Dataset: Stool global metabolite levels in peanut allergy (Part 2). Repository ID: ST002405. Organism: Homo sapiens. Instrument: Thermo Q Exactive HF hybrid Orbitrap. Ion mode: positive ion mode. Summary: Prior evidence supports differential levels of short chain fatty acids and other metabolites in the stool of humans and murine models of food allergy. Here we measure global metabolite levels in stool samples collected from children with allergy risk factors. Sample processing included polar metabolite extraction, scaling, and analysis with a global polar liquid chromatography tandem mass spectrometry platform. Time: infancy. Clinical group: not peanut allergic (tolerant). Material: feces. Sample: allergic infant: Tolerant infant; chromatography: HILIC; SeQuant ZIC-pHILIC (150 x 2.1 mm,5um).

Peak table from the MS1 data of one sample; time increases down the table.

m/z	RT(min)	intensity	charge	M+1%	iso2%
180.0449	18.92	1.2e5	-	-	-
147.1446	19.00	1.2e5	-	-	-
234.0772	19.03	2.9e5	-	-	-
256.0998	19.03	2.6e5	-	-	-
151.6257	19.14	1.6e5	-	-	-
167.0819	19.14	1.3e5	-	-	-
213.0985	19.16	2.7e5	-	-	-
354.2864	19.16	1.5e5	-	-	-
147.0803	19.18	5.6e5	1	9	-
147.1447	19.18	5.1e5	1	10	-
292.1511	19.18	3.2e5	-	-	-
214.0907	19.18	1.5e5	-	-	-
128.0708	19.18	1.3e5	-	-	-
146.6896	19.18	1.1e5	-	-	-
147.5382	19.18	1.0e5	-	-	-
129.1026	19.20	4.7e5	-	-	-
359.1658	19.20	1.2e5	-	-	-
137.1037	19.20	1.1e5	-	-	-
378.1776	19.22	9.7e4	-	-	-
337.1836	19.24	1.0e5	1	15	-
129.1026	19.26	5.4e5	-	-	-
292.1489	19.26	2.7e5	1	18	-
315.1987	19.26	2.5e5	1	15	-
152.1108	19.26	1.4e5	-	-	-
300.6434	19.26	1.2e5	-	-	-
337.1802	19.28	1.3e5	-	-	-
147.1456	19.30	5.0e5	1	9	-
358.2016	19.30	4.7e5	-	-	-
128.0709	19.30	3.0e5	-	-	-
359.1621	19.30	1.5e5	1	10	-
146.6893	19.30	1.3e5	-	-	-
147.1449	19.32	6.3e5	1	7	-
115.0870	19.32	4.3e5	-	-	-
315.2015	19.32	2.0e5	-	-	-
378.1738	19.32	1.2e5	1	12	-
171.1131	19.34	2.4e5	-	-	-
149.1195	19.34	1.7e5	-	-	-
137.1037	19.34	1.4e5	-	-	-
130.1130	19.34	9.9e4	-	-	-
359.2016	19.37	1.0e5	-	-	-
358.1991	19.39	5.7e5	1	11	-
147.1457	19.39	5.7e5	-	-	-
86.0971	19.39	5.0e5	1	3	-
349.1586	19.39	1.4e5	-	-	-
180.0449	19.39	1.1e5	-	-	-
319.1488	19.41	5.7e5	1	13	-
146.9810	19.41	1.3e5	-	-	-
319.1507	19.43	6.0e5	1	13	-
213.0987	19.43	3.3e5	1	11	-
214.0913	19.43	1.7e5	-	-	-
349.1623	19.43	1.3e5	-	-	-
250.1296	19.43	1.1e5	-	-	-
166.0867	19.43	1.1e5	-	-	-
147.0809	19.54	2.8e5	-	-	-
213.0990	19.54	2.3e5	-	-	-
231.0702	19.56	1.1e5	-	-	-
234.0777	19.58	2.5e5	1	8	-
147.0816	19.62	1.3e5	-	-	-
234.0775	19.72	2.7e5	1	5	5
180.0449	19.72	1.0e5	-	-	-
100.0763	19.74	3.5e5	1	4	-
255.0982	19.81	2.3e5	-	-	-
137.9842	19.81	1.7e5	-	-	-
116.0711	19.83	2.8e5	1	3	6
146.9810	19.83	1.9e5	1	3	-
89.1080	19.83	1.2e5	-	-	-
234.0777	19.90	1.9e5	-	-	-
97.9919	19.92	3.6e5	-	-	-
116.0711	19.92	3.1e5	-	-	-
191.0770	19.92	1.1e5	-	-	-
101.1160	20.03	2.3e5	-	-	-
137.9842	20.03	2.1e5	-	-	-
176.1392	20.05	1.1e5	-	-	-
74.0608	20.09	1.6e5	-	-	-
146.9807	20.13	2.6e5	-	-	-
120.9727	20.13	1.7e5	1	9	-
175.0783	20.22	1.4e5	-	-	-
180.0447	20.30	2.3e5	-	-	-
255.0982	20.30	1.9e5	-	-	-
187.1191	20.30	1.4e5	-	-	-
197.1013	20.32	1.1e5	-	-	-
175.0766	20.34	1.5e5	1	6	-
128.0711	20.37	2.9e5	-	-	-
184.1307	20.39	1.0e5	-	-	-
184.1244	20.43	4.8e5	-	-	-
176.1164	20.43	3.1e5	-	-	-
175.1616	20.43	1.3e5	-	-	-
180.1597	20.43	1.3e5	-	-	-
175.0780	20.43	1.3e5	-	-	-
72.0816	20.51	1.6e5	-	-	-
86.0971	20.51	1.5e5	-	-	-
175.0770	20.51	1.2e5	-	-	-
130.0979	20.58	1.5e5	-	-	-
86.0971	20.58	1.4e5	-	-	-
213.0986	20.68	1.8e5	-	-	-
202.9218	20.68	1.5e5	-	-	-
186.9445	20.71	2.6e5	-	-	-
122.0068	20.75	2.2e5	1	9	-
86.0971	20.75	1.7e5	-	-	-
72.0816	20.75	1.3e5	-	-	-
200.1145	20.75	1.1e5	-	-	-
121.0652	20.80	2.4e5	-	-	-
137.9842	20.93	2.7e5	-	-	-
122.0067	20.99	2.5e5	-	-	-
189.1349	21.05	1.0e5	-	-	-
90.0556	21.10	2.1e5	-	-	-
86.0971	21.10	1.7e5	-	-	-
88.0764	21.10	1.7e5	-	-	-
72.0816	21.12	1.3e5	-	-	-
120.9727	21.16	2.8e5	-	-	-
122.0067	21.27	2.4e5	-	-	-
90.0556	21.33	1.6e5	-	-	-
74.0608	21.42	1.6e5	-	-	-
202.9218	21.46	1.7e5	-	-	-
213.0987	21.54	1.5e5	-	-	-
86.0971	21.63	1.6e5	-	-	-
122.0067	21.67	2.3e5	-	-	-
74.0608	21.67	1.7e5	-	-	-
125.0384	21.70	9.6e4	-	-	-
105.0429	21.78	1.0e5	-	-	-
72.0816	21.82	1.3e5	-	-	-
90.0556	21.87	1.8e5	-	-	-
146.9806	21.89	3.3e5	-	-	-
86.0971	21.93	1.2e5	-	-	-
213.0987	22.00	1.3e5	-	-	-
234.0777	22.07	1.1e5	1	4	-
86.0971	22.09	1.6e5	-	-	-
213.0989	22.24	1.5e5	1	11	-
202.9219	22.28	1.6e5	-	-	-
216.2076	22.28	1.1e5	-	-	-
137.9842	22.30	2.7e5	1	4	-
213.0988	22.43	1.4e5	-	-	-
145.1086	22.53	2.5e5	-	-	-
137.9842	22.57	2.5e5	-	-	-
133.0976	22.57	1.2e5	-	-	-
141.0513	22.57	1.1e5	-	-	-
166.0648	22.62	1.1e5	-	-	-
157.0976	22.64	1.0e5	-	-	-
204.0982	22.68	1.2e5	-	-	-
216.2076	22.72	1.3e5	-	-	-
74.0608	22.74	1.8e5	-	-	-
213.0986	22.76	1.5e5	1	11	6
234.0779	22.76	1.0e5	-	-	-
145.1086	22.78	4.8e5	-	-	-
204.0984	22.78	1.1e5	1	11	-
86.0971	22.85	1.8e5	-	-	-
100.1127	23.00	1.6e5	-	-	-
234.0772	23.08	1.2e5	-	-	-
216.2074	23.15	1.6e5	1	11	-
116.0711	23.15	9.7e4	-	-	-
137.9842	23.21	2.9e5	-	-	-
162.9294	23.21	1.4e5	-	-	-
86.0971	23.41	1.6e5	-	-	-
234.0778	23.50	1.2e5	-	-	-
130.0979	23.52	3.5e5	-	-	-
216.2073	23.52	2.0e5	-	-	-
199.1191	23.52	1.5e5	-	-	-
116.0711	23.52	1.0e5	-	-	-
90.0556	23.65	1.6e5	-	-	-
234.0776	23.67	1.2e5	-	-	-
160.0763	23.69	1.1e5	-	-	-
157.1702	23.71	5.6e5	-	-	-
122.0067	23.71	2.4e5	-	-	-
177.1026	23.71	1.3e5	-	-	-
202.9218	23.73	2.0e5	-	-	-
97.9919	23.81	4.6e5	-	-	-
189.1793	23.81	4.0e5	-	-	-
234.0776	23.81	1.4e5	1	9	-
72.0816	23.92	1.4e5	-	-	-
137.9842	24.05	2.9e5	-	-	-
119.0400	24.18	9.7e4	-	-	-
213.0987	24.20	2.1e5	-	-	-
234.0777	24.22	1.7e5	1	8	-
72.0816	24.35	1.4e5	-	-	-
74.0608	24.42	1.7e5	-	-	-
202.1917	24.59	4.6e5	1	6	-
137.9842	24.59	2.6e5	-	-	-
145.0845	24.59	2.3e5	-	-	-
119.0400	24.59	1.1e5	-	-	-
166.0648	24.59	9.8e4	-	-	-
88.0763	24.64	1.7e5	-	-	-
72.0816	24.64	1.4e5	-	-	-
122.0067	24.68	2.1e5	1	6	10
143.0401	24.77	1.3e5	-	-	-
202.9219	24.88	2.2e5	-	-	-
74.0608	24.90	1.6e5	-	-	-
72.0816	24.92	1.4e5	-	-	-
86.0971	24.94	1.7e5	-	-	-
166.0466	24.94	9.7e4	-	-	-
216.2073	25.05	2.3e5	1	7	-
89.1080	25.24	1.7e5	-	-	-
72.0816	25.28	1.5e5	-	-	-
205.1915	25.34	1.1e5	1	8	-
137.9842	26.17	2.6e5	-	-	-
234.0777	26.19	3.9e5	1	4	-
180.0882	26.19	1.2e5	-	-	-
234.9184	26.24	4.3e5	-	-	-
274.9349	26.24	1.1e5	-	-	-
296.9169	26.26	1.4e5	-	-	-
296.9192	26.28	1.2e5	-	-	-
274.9371	26.28	1.1e5	-	-	-
105.0428	26.30	4.8e5	-	-	-
116.0823	26.32	4.4e5	-	-	-
112.0874	26.61	1.1e5	-	-	-
74.0608	26.70	1.5e5	-	-	-
186.9444	26.83	1.6e5	-	-	-
202.9219	26.83	1.5e5	-	-	-
234.9184	26.92	1.2e5	-	-	-
143.0400	26.94	1.7e5	-	-	-
97.9919	26.96	4.2e5	-	-	-
119.0400	26.96	1.7e5	-	-	-
213.0987	27.03	2.2e5	1	8	-
86.0971	27.03	1.7e5	-	-	-
184.9204	27.14	2.1e5	-	-	-
202.1917	27.14	1.2e5	-	-	-
84.9119	27.23	4.8e5	-	-	-
86.9093	27.23	1.8e5	-	-	-
200.8941	27.25	1.9e5	-	-	-
122.9459	27.37	2.2e5	-	-	-
137.9806	27.37	1.2e5	1	12	-
153.9581	27.37	1.2e5	-	-	-
94.9131	27.42	1.2e5	-	-	-
137.9805	27.49	1.3e5	-	-	-
298.8146	27.51	1.9e5	-	-	-
322.8592	27.51	1.6e5	-	-	-
243.9802	27.51	1.3e5	-	-	-
94.9465	27.53	2.0e5	-	-	-
162.8998	27.56	6.0e5	-	-	-
140.9179	27.56	4.1e5	-	-	-
340.8312	27.56	3.6e5	1	6	14
94.9134	27.56	2.4e5	-	-	-
81.9885	27.56	2.2e5	-	-	-
176.8328	27.56	1.8e5	-	-	-
194.8772	27.56	1.5e5	1	14	16
176.9168	27.56	1.2e5	-	-	-
240.8728	27.56	1.1e5	-	-	-
137.9807	27.56	1.1e5	-	-	-
180.1596	27.56	1.0e5	-	-	-
202.1916	27.56	9.8e4	1	21	-
314.7864	27.58	5.9e5	1	2	27
638.7002	27.58	2.1e5	-	-	-
476.7464	27.58	2.0e5	1	5	40
152.9205	27.58	1.5e5	-	-	-
243.9815	27.58	1.4e5	-	-	-
414.7416	27.58	1.3e5	-	-	-
540.7437	27.58	1.2e5	-	-	-
360.8154	27.60	1.1e5	-	-	-
438.7868	27.62	6.2e5	1	5	32
314.7880	27.62	5.3e5	1	2	30
180.8717	27.62	4.7e5	-	-	-
538.7435	27.62	2.5e5	-	-	-
378.7842	27.62	2.3e5	-	-	-
476.7424	27.62	1.9e5	1	5	49
122.9461	27.62	1.5e5	-	-	-
144.0812	27.62	1.2e5	1	10	-
640.7035	27.62	1.0e5	-	-	-
438.7895	27.64	5.8e5	1	5	35
278.8302	27.64	4.3e5	-	-	-
234.8402	27.64	3.1e5	-	-	-
378.7875	27.64	1.9e5	-	-	-
322.8565	27.64	1.9e5	-	-	-
298.8121	27.64	1.8e5	-	-	-
260.8585	27.64	1.6e5	-	-	-
360.8120	27.64	1.6e5	-	-	-
260.8564	27.64	1.6e5	-	-	-
153.9581	27.64	1.3e5	-	-	-
213.0990	27.64	1.3e5	-	-	-
540.7470	27.64	1.0e5	-	-	-
94.9472	27.66	2.5e5	-	-	-
640.6969	27.66	9.8e4	1	10	32
94.9468	27.70	2.2e5	-	-	-
98.9264	27.70	1.3e5	-	-	-
370.7522	27.70	9.6e4	-	-	-
140.9179	27.74	3.3e5	-	-	-
94.9135	27.74	2.0e5	-	-	-
234.8405	27.76	2.1e5	-	-	-
94.9139	27.76	1.8e5	-	-	-
86.0971	27.76	1.3e5	-	-	-
176.9188	27.76	1.3e5	-	-	-
176.8342	27.76	1.2e5	-	-	-
194.8774	27.78	1.4e5	-	-	-
198.9232	27.78	1.1e5	-	-	-
104.0712	27.83	1.7e5	-	-	-
86.0970	27.83	1.2e5	-	-	-
137.9807	27.89	1.2e5	-	-	-
153.9582	27.97	1.3e5	-	-	-
144.0812	28.01	1.4e5	1	11	26
146.9807	28.01	1.1e5	-	-	-
216.8684	28.10	1.1e5	-	-	-
144.0812	28.22	1.4e5	-	-	-
200.8944	28.24	1.4e5	-	-	-
184.9204	28.36	1.6e5	-	-	-
161.1077	28.54	1.2e5	-	-	-
144.0812	28.62	1.7e5	-	-	-
144.9278	28.93	3.0e5	-	-	-
141.0512	29.50	1.4e5	-	-	-
122.0068	29.59	1.9e5	-	-	-
74.0608	29.86	1.5e5	-	-	-
